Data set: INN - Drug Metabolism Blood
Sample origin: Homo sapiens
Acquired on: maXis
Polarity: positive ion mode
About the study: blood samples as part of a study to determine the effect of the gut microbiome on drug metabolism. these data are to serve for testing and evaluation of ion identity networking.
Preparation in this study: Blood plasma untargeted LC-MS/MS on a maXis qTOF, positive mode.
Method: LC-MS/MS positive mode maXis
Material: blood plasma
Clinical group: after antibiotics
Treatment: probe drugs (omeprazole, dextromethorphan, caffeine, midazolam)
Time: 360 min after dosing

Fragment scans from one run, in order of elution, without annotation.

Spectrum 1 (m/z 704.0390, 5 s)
#Mass | Relative
644.0090 | 1000
645.0240 | 213
568.9505 | 31

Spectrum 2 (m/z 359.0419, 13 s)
#Mass | Relative
359.0431 | 1000
269.0482 | 181
301.0387 | 81
199.9884 | 54
204.0246 | 38
220.9345 | 34
315.0589 | 32
255.0325 | 26
132.0029 | 19
270.0556 | 13
288.9234 | 13
138.0517 | 12
172.9772 | 12
287.0617 | 12
134.0175 | 11
226.0082 | 11
160.0333 | 11
257.0486 | 10
316.0555 | 10
244.0199 | 9
283.0216 | 9
315.0236 | 9
146.0156 | 8
80.9875 | 8
96.9208 | 8
341.0241 | 7
232.1855 | 7
290.8650 | 7

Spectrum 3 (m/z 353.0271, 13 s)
#Mass | Relative
353.0289 | 1000
216.9205 | 171
309.0343 | 118
165.9747 | 85
265.0487 | 75
158.9637 | 74
328.0493 | 70
186.9207 | 64
90.9751 | 57
249.0225 | 55
308.8416 | 45
232.9343 | 41
290.7701 | 40
327.0705 | 37
267.0244 | 35
288.8500 | 35
80.9444 | 34
194.0107 | 34
299.0353 | 34
335.0405 | 34
148.9356 | 33
156.9353 | 32
263.0404 | 32
334.0324 | 32
191.0187 | 30
278.8571 | 30
120.9625 | 29
164.9403 | 29

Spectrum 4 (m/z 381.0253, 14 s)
#Mass | Relative
203.0531 | 1000
381.0262 | 516
80.9463 | 103
196.8672 | 55
199.9888 | 55
204.0538 | 49
323.0181 | 40
191.0430 | 40
337.0343 | 36
198.8592 | 34
335.0238 | 32

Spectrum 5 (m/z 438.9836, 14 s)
#Mass | Relative
403.0065 | 1000
381.0189 | 285
404.0143 | 157
80.9461 | 96
199.9911 | 71
438.9840 | 64
256.8193 | 46
382.0304 | 46
207.0534 | 36

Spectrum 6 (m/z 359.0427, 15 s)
#Mass | Relative
359.0422 | 1000
269.0468 | 194
301.0379 | 112
199.9894 | 83
315.0529 | 70
204.0275 | 31
255.0296 | 27
287.0617 | 27
257.0471 | 23
138.0513 | 16
243.0351 | 16
341.0309 | 16
240.9712 | 13
252.9555 | 13
225.9985 | 12
132.0073 | 12
203.0187 | 11
80.9496 | 11
288.0580 | 10
161.0321 | 10
303.0384 | 9
205.0973 | 9
134.0144 | 9
241.9760 | 9
273.0473 | 8
297.0409 | 8
287.9517 | 8
298.8530 | 7

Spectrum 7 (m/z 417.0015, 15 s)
#Mass | Relative
381.0237 | 1000
359.0409 | 182
382.0258 | 175
199.9905 | 86
255.0318 | 61
335.0199 | 36

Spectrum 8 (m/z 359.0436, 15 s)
#Mass | Relative
359.0436 | 1000
269.0479 | 140
301.0369 | 47
287.0621 | 35
199.9917 | 35
315.0534 | 26
204.0243 | 26
270.0507 | 16
257.0479 | 15
120.0010 | 13
178.0580 | 12
191.0399 | 11
132.0003 | 10
176.0666 | 10
342.0258 | 10
160.0329 | 8
341.0301 | 8
178.0120 | 8
226.0108 | 8
243.0320 | 7
138.0509 | 7
243.0711 | 7
297.0435 | 6
303.0474 | 6
323.0215 | 6
312.8528 | 6
204.0595 | 6
184.1172 | 6

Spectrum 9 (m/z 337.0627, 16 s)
#Mass | Relative
337.0626 | 1000
279.0569 | 115
204.0240 | 79
203.0771 | 39
233.0520 | 35
175.0463 | 26
247.0660 | 25
132.0026 | 25
221.0527 | 16
221.0873 | 15
205.0288 | 14
182.0434 | 13
138.0532 | 12
217.0568 | 12
235.0694 | 9
293.0717 | 8
189.0605 | 8
178.0074 | 7
319.0526 | 7
261.0442 | 7
248.0757 | 6
160.0348 | 5
146.0207 | 5

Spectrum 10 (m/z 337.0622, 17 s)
#Mass | Relative
337.0620 | 1000
204.0248 | 114
279.0574 | 83
247.0683 | 38
233.0514 | 36
203.0773 | 32
178.0105 | 23
138.0502 | 20
221.0876 | 18
132.0021 | 18
146.0175 | 16
160.0325 | 14
261.0426 | 12
217.0601 | 11
293.0764 | 11
235.0693 | 9
182.0443 | 9
280.0593 | 9
221.0493 | 8
205.0270 | 7
189.0586 | 7
190.0093 | 6

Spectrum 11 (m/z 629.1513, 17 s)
#Mass | Relative
337.0624 | 1000
315.0797 | 126
338.0654 | 113
629.1523 | 62

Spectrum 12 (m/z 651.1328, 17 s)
#Mass | Relative
315.0808 | 1000
359.0442 | 676
651.1346 | 260
316.0823 | 91
360.0462 | 72
269.0490 | 64
317.0834 | 31

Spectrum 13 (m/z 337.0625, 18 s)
#Mass | Relative
337.0628 | 1000
204.0244 | 117
279.0560 | 96
203.0798 | 56
233.0511 | 42
132.0032 | 33
247.0647 | 27
293.0753 | 21
221.0930 | 19
164.0271 | 19
178.0085 | 17
261.0454 | 17
146.0179 | 15
182.0436 | 15
138.0518 | 13
175.0479 | 12
235.0684 | 10
160.0354 | 10
191.0783 | 8
147.0072 | 8
221.0519 | 7
205.0265 | 7
189.0632 | 7
190.0084 | 7
217.0565 | 6
120.0040 | 6
174.0132 | 6
278.0517 | 6

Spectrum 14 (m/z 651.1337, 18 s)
#Mass | Relative
315.0813 | 1000
359.0436 | 657
651.1358 | 309
316.0830 | 122
360.0482 | 66

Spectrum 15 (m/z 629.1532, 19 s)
#Mass | Relative
337.0625 | 1000
338.0664 | 121
315.0800 | 112
629.1536 | 78

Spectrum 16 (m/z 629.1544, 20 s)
#Mass | Relative
337.0627 | 1000
338.0660 | 119
629.1530 | 118
315.0812 | 110
339.0679 | 32

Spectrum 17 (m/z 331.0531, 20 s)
#Mass | Relative
331.0529 | 1000
305.0661 | 166
225.0527 | 158
243.0627 | 132
306.0743 | 73
251.0328 | 64
270.0479 | 62
287.0465 | 56
207.0439 | 55
269.0480 | 53
198.0060 | 49
205.0333 | 48
217.0938 | 48
133.0345 | 46
126.1068 | 43
203.0556 | 41
100.9907 | 40
162.0509 | 40
146.0120 | 35
179.9971 | 34
227.0273 | 33
178.0665 | 32
218.0333 | 29
231.0679 | 29
261.0722 | 29
169.0363 | 24
227.0582 | 23
313.0330 | 22

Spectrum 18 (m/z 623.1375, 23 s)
#Mass | Relative
331.0465 | 1000
623.1340 | 453
540.0077 | 396
332.0523 | 161
349.0586 | 121
558.0138 | 114
477.9863 | 110
305.0689 | 104
287.0557 | 99
475.9956 | 83
315.0789 | 80
393.9743 | 63
289.9443 | 61
350.0562 | 59
415.9773 | 53
413.9755 | 52
455.9883 | 50

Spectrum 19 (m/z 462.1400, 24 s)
#Mass | Relative
331.0474 | 1000
349.0587 | 231
287.0527 | 205
359.0519 | 202
332.0544 | 198
316.0852 | 173
261.0785 | 157
305.0633 | 157
288.0569 | 116
130.0585 | 113
334.2952 | 104
315.0652 | 92
284.0090 | 84
217.0472 | 82
357.0159 | 82
333.2210 | 80
314.0824 | 77
187.0760 | 72
262.0810 | 72
403.9812 | 72
301.0318 | 60
348.9595 | 58
269.0463 | 55
181.0249 | 53
213.0594 | 53
239.9329 | 53
306.0622 | 51
375.0113 | 48

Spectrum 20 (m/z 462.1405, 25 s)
#Mass | Relative
331.0432 | 1000
287.0566 | 253
332.0461 | 173
349.0504 | 164
359.0396 | 154
288.0511 | 120
176.0609 | 84
225.0528 | 81
305.0570 | 75
360.0378 | 65
357.2960 | 63
259.0513 | 62
382.0214 | 62
338.1660 | 60
164.9216 | 58
189.0758 | 58
280.0543 | 58
315.0786 | 58
132.0656 | 57
226.0430 | 57
243.0614 | 57
195.0481 | 55
214.0897 | 55
372.0804 | 53
409.0189 | 53
107.9736 | 46
270.0374 | 46
303.0542 | 46

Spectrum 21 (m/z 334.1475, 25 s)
#Mass | Relative
203.0515 | 1000
279.0521 | 498
204.0228 | 447
214.0533 | 383
247.0709 | 332
332.0517 | 304
189.0623 | 286
132.0044 | 244
244.0719 | 221
271.0563 | 221
199.0372 | 207
146.0222 | 171
124.0446 | 161
184.0310 | 157
190.0119 | 157
197.0205 | 143
221.0519 | 143
261.0564 | 138
139.0343 | 129
154.0468 | 124
224.0260 | 124
288.0664 | 124
109.0747 | 120
200.0766 | 120
252.0378 | 120
229.0402 | 111
243.0590 | 97
331.0271 | 92

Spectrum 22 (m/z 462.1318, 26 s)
#Mass | Relative
331.0446 | 1000
305.0639 | 273
225.0544 | 185
360.0105 | 176
269.0415 | 163
332.0528 | 163
350.0579 | 160
349.0593 | 157
372.0663 | 151
287.0600 | 141
261.0812 | 138
182.0712 | 132
274.1115 | 113
313.9447 | 110
348.0648 | 103
243.0704 | 100
221.0345 | 97
134.9267 | 94
375.4475 | 94
351.0551 | 91
460.0296 | 91
270.0614 | 88
333.0470 | 81
229.8878 | 72
346.9464 | 66
315.0766 | 63
251.0189 | 60
402.9971 | 60

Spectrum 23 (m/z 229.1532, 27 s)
#Mass | Relative
229.1561 | 1000
127.0378 | 87
207.0196 | 87
169.0351 | 85
98.0108 | 80
127.0799 | 78
193.0081 | 78
197.0365 | 75
171.0527 | 70
214.0608 | 53
160.9901 | 46

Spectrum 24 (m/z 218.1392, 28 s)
#Mass | Relative
218.1402 | 1000
85.0281 | 246
159.0673 | 188
87.0989 | 76
102.0574 | 64
158.0343 | 50
176.0709 | 50
128.9857 | 48

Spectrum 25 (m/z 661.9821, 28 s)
#Mass | Relative
315.0813 | 1000
622.0260 | 615
369.0049 | 278
659.9942 | 278
375.0080 | 212
660.0571 | 124
306.9317 | 104
367.9696 | 102
503.0479 | 93
353.0258 | 91
546.1136 | 91
431.0841 | 88
480.0965 | 88
390.9933 | 85
416.9077 | 85
309.9413 | 82
316.0792 | 80
500.8745 | 80
493.9498 | 74
291.9957 | 71
331.0414 | 71
367.0076 | 71
466.9827 | 71
484.9716 | 71
528.0457 | 69
479.0039 | 63
546.0776 | 63
112.8976 | 60

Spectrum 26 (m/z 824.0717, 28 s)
#Mass | Relative
644.0103 | 1000
203.0531 | 798
645.0065 | 378
315.0777 | 266
388.8058 | 189
784.0363 | 147
149.0171 | 144
257.0625 | 141
460.9708 | 131
365.0418 | 122
695.0771 | 112
331.0535 | 109
487.0081 | 109
647.8560 | 109
332.0493 | 106
527.1384 | 106
337.0675 | 103
657.9960 | 103
645.0706 | 99
677.9064 | 99
588.8396 | 96
382.0269 | 93
721.8992 | 93
381.0247 | 90
200.1307 | 87
494.9888 | 87
646.1071 | 87
283.0269 | 83

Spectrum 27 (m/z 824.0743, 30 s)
#Mass | Relative
644.0071 | 1000
203.0536 | 579
315.0833 | 360
645.0167 | 235
628.5013 | 102
644.0918 | 95
749.8999 | 93
585.9796 | 91
220.0672 | 86
703.0533 | 86
671.5214 | 81
764.0075 | 77
560.0197 | 75
618.0060 | 75
80.9458 | 72
640.0829 | 68
472.9771 | 66
645.1168 | 66
705.0471 | 63
438.1064 | 61
462.9176 | 61
647.0382 | 61
688.4931 | 61
783.0195 | 61
382.0304 | 59
198.0779 | 57
516.4880 | 57
649.1163 | 57

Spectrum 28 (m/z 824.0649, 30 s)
#Mass | Relative
644.0096 | 1000
203.0562 | 398
315.0863 | 158
472.9537 | 102
645.0233 | 102
648.8084 | 98
169.0618 | 88
707.3098 | 83
294.0678 | 81
652.1578 | 81
142.9360 | 77
710.9275 | 75
337.0662 | 71
651.1218 | 71
270.0354 | 69
316.1418 | 67
383.1396 | 67
430.0180 | 67
555.9504 | 67
436.9737 | 65
164.9207 | 62
394.0656 | 60
655.9507 | 60
762.0201 | 60
439.0006 | 58
730.9755 | 58
627.1344 | 56
661.0815 | 56

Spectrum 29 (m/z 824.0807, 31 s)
#Mass | Relative
644.0082 | 1000
203.0536 | 741
645.1165 | 218
599.4646 | 142
733.0575 | 123
652.0252 | 120
247.1245 | 114
611.8599 | 114
352.9468 | 111
381.0260 | 108
627.9155 | 108
739.5140 | 108
645.0139 | 104
684.0557 | 101
412.9621 | 98
379.0462 | 95
570.8773 | 95
315.0850 | 92
684.8555 | 92
671.9204 | 89
663.9774 | 85
685.0233 | 85
237.0037 | 82
691.9960 | 82
706.8773 | 82
478.9318 | 79
646.1729 | 79
523.8555 | 76

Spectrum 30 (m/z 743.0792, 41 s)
#Mass | Relative
644.0140 | 1000
645.0135 | 168
208.9037 | 106
448.8915 | 96
527.4357 | 96
559.1195 | 90
188.0758 | 82
411.9316 | 80
540.0082 | 80
511.0450 | 72
646.0076 | 72
397.1095 | 69
458.9116 | 69
722.0688 | 69
382.0269 | 66
485.1028 | 64
551.8824 | 64
557.0306 | 64
562.8165 | 59
396.0313 | 56
648.8693 | 56
337.0641 | 53
502.8937 | 53
569.0428 | 48

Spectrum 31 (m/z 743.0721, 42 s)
#Mass | Relative
644.0136 | 1000
645.0154 | 238
188.0712 | 129
210.1107 | 82
315.0819 | 80
541.0328 | 73
638.9663 | 69
122.0562 | 67
210.0565 | 64
316.9826 | 64
166.0813 | 58
540.0051 | 56
624.8143 | 56
158.9139 | 51
642.8185 | 51
367.0097 | 49
426.9798 | 47
646.0179 | 44
661.7222 | 42
664.0287 | 42
643.7322 | 40
670.6099 | 38
593.9979 | 36

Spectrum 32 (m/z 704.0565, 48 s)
#Mass | Relative
644.0124 | 1000
645.0157 | 243
553.8651 | 97
143.0519 | 90
371.9662 | 80
601.3751 | 76
253.0535 | 68
385.9769 | 68
540.8953 | 59
315.0878 | 57
316.0885 | 57
353.0251 | 52
607.7584 | 52
634.7658 | 50
619.1678 | 38

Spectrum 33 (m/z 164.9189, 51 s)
#Mass | Relative
120.0798 | 1000
149.0540 | 111
148.9716 | 90
118.0630 | 83
103.0555 | 70
121.0858 | 70

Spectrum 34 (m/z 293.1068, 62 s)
#Mass | Relative
160.0592 | 1000
132.0639 | 670
247.0919 | 119
90.9755 | 111
166.9937 | 111
257.0266 | 77
242.8881 | 40

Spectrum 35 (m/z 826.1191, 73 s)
#Mass | Relative
622.0281 | 1000
205.0974 | 251
188.0688 | 183
623.0356 | 131
206.0966 | 98
644.0029 | 89
146.0605 | 65
754.8745 | 62
626.5137 | 53
641.0515 | 49
713.0548 | 47
390.9879 | 44
621.8092 | 43
628.9506 | 43
646.3436 | 42
267.9391 | 40
249.0615 | 39
388.9295 | 39
716.9651 | 39
498.8930 | 36
464.8277 | 35
621.1701 | 35
645.0107 | 35
722.9453 | 35
629.6450 | 34
557.1158 | 31

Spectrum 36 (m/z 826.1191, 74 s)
#Mass | Relative
622.0285 | 1000
188.0715 | 219
205.0983 | 194
644.0076 | 159
623.0345 | 112
206.1017 | 74
189.0711 | 57
621.7253 | 47
583.0292 | 45
652.4550 | 44
184.0866 | 40
724.9808 | 39
497.1000 | 37
203.0563 | 35
453.0212 | 35
620.9337 | 34
624.0452 | 34

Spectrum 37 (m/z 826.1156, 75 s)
#Mass | Relative
622.0291 | 1000
205.0967 | 248
623.0314 | 142
188.0693 | 105
644.0017 | 53
249.0674 | 45
291.9327 | 40
183.8151 | 40
132.9900 | 39
645.0146 | 38
351.9665 | 30

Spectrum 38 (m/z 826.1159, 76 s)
#Mass | Relative
622.0300 | 1000
188.0702 | 281
205.0992 | 278
623.0344 | 170
644.0110 | 138
189.0729 | 66
206.1011 | 52
249.0635 | 40
747.0128 | 32
623.9537 | 31

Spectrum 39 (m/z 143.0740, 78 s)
#Mass | Relative
143.0709 | 1000
84.9601 | 490
115.0595 | 175

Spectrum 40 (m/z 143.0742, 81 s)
#Mass | Relative
143.0755 | 1000
84.9568 | 307
125.9869 | 156
83.9259 | 151

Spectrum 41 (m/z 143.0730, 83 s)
#Mass | Relative
143.0735 | 1000
88.9311 | 180
119.9510 | 144
125.9839 | 131

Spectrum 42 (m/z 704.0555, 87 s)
#Mass | Relative
644.0114 | 1000
645.0124 | 153
425.8727 | 70
562.0737 | 67
84.9105 | 64
261.1841 | 55
543.8790 | 55
628.1260 | 49
665.0529 | 49
673.0305 | 49
243.0401 | 46
412.9776 | 44
644.9324 | 37
503.0039 | 35
593.0509 | 32

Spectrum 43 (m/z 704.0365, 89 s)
#Mass | Relative
644.0098 | 1000
645.0143 | 57
561.8328 | 49
307.2594 | 46
312.7729 | 46
399.9931 | 42
504.9306 | 42
452.9858 | 37
524.9352 | 37
255.9550 | 36
474.8967 | 36
620.9493 | 34
662.9739 | 34
636.9601 | 33
84.9133 | 31
532.9048 | 31

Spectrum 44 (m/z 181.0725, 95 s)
#Mass | Relative
181.0699 | 1000
159.9706 | 148
141.9566 | 124
113.9650 | 92
113.9816 | 67
142.0595 | 59
111.9684 | 56
131.9773 | 54
140.9652 | 54
159.9412 | 38

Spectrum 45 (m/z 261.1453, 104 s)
#Mass | Relative
132.1013 | 1000
261.1468 | 867
86.0951 | 613
198.1139 | 479
244.1166 | 387
142.0397 | 117
221.0708 | 117
84.9576 | 101
251.9785 | 98
152.1046 | 95
87.0950 | 87
214.0476 | 87
243.1439 | 82
244.0691 | 82
175.0361 | 74
245.1278 | 68
120.8482 | 65
125.0311 | 49

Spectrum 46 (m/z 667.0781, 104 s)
#Mass | Relative
622.0306 | 1000
540.0082 | 121
623.0347 | 114
175.0355 | 46
585.1150 | 45
232.9207 | 40
352.8941 | 39
531.0705 | 39
396.9642 | 38
397.0209 | 37
498.9807 | 31
643.9293 | 31
651.0238 | 31

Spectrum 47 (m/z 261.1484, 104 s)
#Mass | Relative
261.1472 | 1000
132.1014 | 767
86.0955 | 701
198.1155 | 374
244.1187 | 344
133.0157 | 121
130.0495 | 99
87.0974 | 91
245.1259 | 91
223.0424 | 85
133.1052 | 82
148.0601 | 82
243.1347 | 82
210.9264 | 66
241.0372 | 55

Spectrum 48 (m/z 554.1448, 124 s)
#Mass | Relative
214.0558 | 1000
167.0930 | 570
341.1037 | 450
554.1478 | 379
165.0685 | 299
195.0264 | 215
410.8087 | 185
196.0386 | 161
350.1037 | 124
367.0265 | 121
467.0727 | 121
427.9878 | 114
153.0676 | 111
184.0723 | 111
463.8950 | 111
115.0365 | 107
371.0515 | 107
341.0695 | 104
215.0532 | 101
450.8680 | 101
465.1741 | 101
226.9453 | 97
268.8787 | 94
374.9668 | 87
330.0794 | 84
292.9094 | 77
355.9670 | 74
342.1034 | 70

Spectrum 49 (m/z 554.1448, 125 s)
#Mass | Relative
214.0546 | 1000
554.1426 | 239
216.0458 | 156
152.0675 | 153
184.0948 | 153
167.0898 | 130
530.8105 | 130
387.0504 | 120
418.1022 | 120
447.1532 | 116
490.0211 | 116
165.0709 | 113
341.1196 | 113
226.0830 | 106
431.1985 | 106
433.9855 | 106
215.0638 | 96
299.9525 | 93
342.0971 | 90
388.1375 | 86
294.2669 | 83
327.1140 | 83
387.9525 | 80
475.9381 | 80
417.0101 | 76
464.9019 | 76
462.8199 | 73
540.0181 | 73

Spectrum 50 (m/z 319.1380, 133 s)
#Mass | Relative
319.1391 | 1000
317.2250 | 104
188.0569 | 65
251.3011 | 56
258.9521 | 55
158.1193 | 53
226.1110 | 53
315.0598 | 51
208.9828 | 49
261.1278 | 49
317.0551 | 49
270.2130 | 48
317.1107 | 48
125.0327 | 47
258.1552 | 43
272.1413 | 37
260.1225 | 33
240.1009 | 32
299.0982 | 25

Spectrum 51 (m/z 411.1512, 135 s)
#Mass | Relative
217.0697 | 1000
235.0833 | 189
309.9522 | 150
195.0871 | 113
360.0931 | 102
395.0646 | 99
236.0915 | 93
232.0827 | 90
136.0588 | 82
217.1313 | 79
383.1175 | 65
299.0560 | 62
158.9655 | 59
220.0759 | 59
297.0497 | 59
146.0604 | 56
218.0589 | 56
371.0442 | 56
175.0042 | 51
285.9478 | 51
345.0038 | 45
